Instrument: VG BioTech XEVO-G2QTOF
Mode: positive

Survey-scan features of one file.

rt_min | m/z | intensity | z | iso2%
2.22 | 368.101 | 1.1e3 | - | -
2.25 | 167.070 | 4.3e3 | - | -
2.25 | 385.090 | 2.4e3 | 1 | 11
2.25 | 311.112 | 1.4e3 | - | -
2.25 | 135.043 | 9.8e2 | - | -
2.25 | 149.059 | 8.8e2 | - | -
2.27 | 209.091 | 1.3e3 | 1 | -
2.27 | 127.039 | 1.0e3 | - | -
2.28 | 166.086 | 9.3e3 | 1 | -
2.28 | 120.081 | 3.9e3 | - | -
2.28 | 237.088 | 8.7e2 | 1 | -
2.29 | 542.225 | 9.6e2 | - | -
2.29 | 135.067 | 9.5e2 | - | -
2.30 | 181.085 | 9.5e2 | - | -
2.34 | 197.080 | 2.8e4 | 1 | -
2.34 | 165.054 | 4.0e3 | 1 | -
2.34 | 415.099 | 2.8e3 | 1 | 17
2.34 | 422.202 | 1.1e3 | - | -
2.35 | 137.059 | 2.3e3 | - | -
2.35 | 210.112 | 1.7e3 | - | -
2.35 | 182.081 | 1.3e3 | - | -
2.35 | 183.064 | 9.4e2 | - | -
2.36 | 355.149 | 2.6e3 | - | -
2.36 | 227.100 | 1.0e3 | - | -
2.39 | 384.115 | 9.2e2 | - | -
2.40 | 532.206 | 2.9e3 | 1 | -
2.40 | 402.210 | 2.1e3 | - | -
2.40 | 155.033 | 1.1e3 | - | -
2.40 | 169.050 | 1.0e3 | - | -
2.42 | 220.117 | 2.4e3 | - | -
2.42 | 256.155 | 9.9e2 | - | -
2.43 | 251.138 | 4.3e3 | 1 | -
2.43 | 182.081 | 1.2e3 | - | -
2.44 | 660.170 | 1.2e4 | 1 | 7
2.44 | 355.150 | 3.5e3 | 1 | -
2.44 | 337.138 | 1.4e3 | - | -
2.44 | 674.150 | 1.3e3 | 1 | -
2.48 | 658.156 | 4.6e3 | 1 | -
2.48 | 481.204 | 3.8e3 | 1 | -
2.49 | 517.131 | 1.2e3 | 1 | -
2.52 | 250.191 | 1.3e3 | - | -
2.53 | 320.170 | 2.0e3 | - | -
2.53 | 240.159 | 1.2e3 | - | -
2.55 | 206.044 | 2.0e4 | 1 | 1
2.56 | 180.102 | 3.2e3 | - | -
2.57 | 105.069 | 2.4e3 | - | -
2.57 | 122.096 | 2.1e3 | 1 | -
2.57 | 335.111 | 1.3e3 | - | -
2.65 | 224.129 | 8.9e2 | - | -
2.65 | 515.119 | 9.5e2 | - | -
2.66 | 193.133 | 1.0e3 | - | -
2.66 | 660.247 | 8.7e2 | - | -
2.68 | 183.065 | 3.0e3 | - | -
2.68 | 393.057 | 1.3e3 | - | -
2.68 | 181.048 | 1.3e3 | - | -
2.68 | 239.095 | 1.2e3 | - | -
2.70 | 163.039 | 5.9e4 | 1 | -
2.70 | 265.155 | 1.4e4 | 1 | -
2.70 | 355.103 | 1.3e4 | 1 | -
2.70 | 266.157 | 2.3e3 | - | -
2.70 | 495.234 | 1.7e3 | - | -
2.70 | 181.051 | 1.4e3 | - | -
2.70 | 393.060 | 1.4e3 | - | -
2.70 | 177.055 | 1.2e3 | - | -
2.70 | 660.257 | 9.5e2 | - | -
2.70 | 353.085 | 9.2e2 | - | -
2.71 | 448.194 | 3.1e3 | - | -
2.75 | 307.169 | 2.0e3 | - | -
2.75 | 132.043 | 1.0e3 | - | -
2.77 | 660.172 | 5.5e3 | 1 | 8
2.78 | 658.157 | 1.9e3 | - | -
2.80 | 188.070 | 3.7e4 | 1 | -
2.80 | 205.097 | 2.0e4 | 1 | 2
2.80 | 146.059 | 1.1e3 | - | -
2.82 | 135.080 | 4.3e4 | 1 | -
2.82 | 152.107 | 6.9e3 | 1 | -
2.84 | 179.033 | 1.5e3 | - | -
2.88 | 709.198 | 4.1e3 | 1 | 6
2.88 | 691.189 | 3.0e3 | 1 | 25
2.88 | 515.121 | 8.9e2 | 1 | -
2.89 | 707.185 | 1.1e3 | 1 | -
2.91 | 319.152 | 3.8e3 | - | -
2.92 | 265.155 | 3.7e3 | 1 | -
2.92 | 627.154 | 1.7e3 | 1 | -
2.94 | 773.215 | 4.0e4 | 1 | 10
2.94 | 465.103 | 1.5e3 | - | -
2.96 | 514.194 | 2.0e3 | - | -
3.00 | 235.143 | 9.2e2 | - | -
3.03 | 209.154 | 1.1e3 | - | -
3.03 | 151.074 | 1.0e3 | - | -
3.04 | 147.044 | 4.9e3 | 1 | -
3.04 | 449.107 | 4.5e3 | 1 | -
3.08 | 163.038 | 4.8e4 | 1 | -
3.08 | 355.102 | 2.3e4 | 1 | -
3.08 | 181.086 | 4.3e3 | - | -
3.08 | 175.147 | 3.4e3 | - | -
3.08 | 190.049 | 3.1e3 | - | -
3.08 | 393.058 | 1.9e3 | - | -
3.08 | 353.086 | 1.5e3 | 1 | -
3.08 | 191.143 | 9.3e2 | - | -
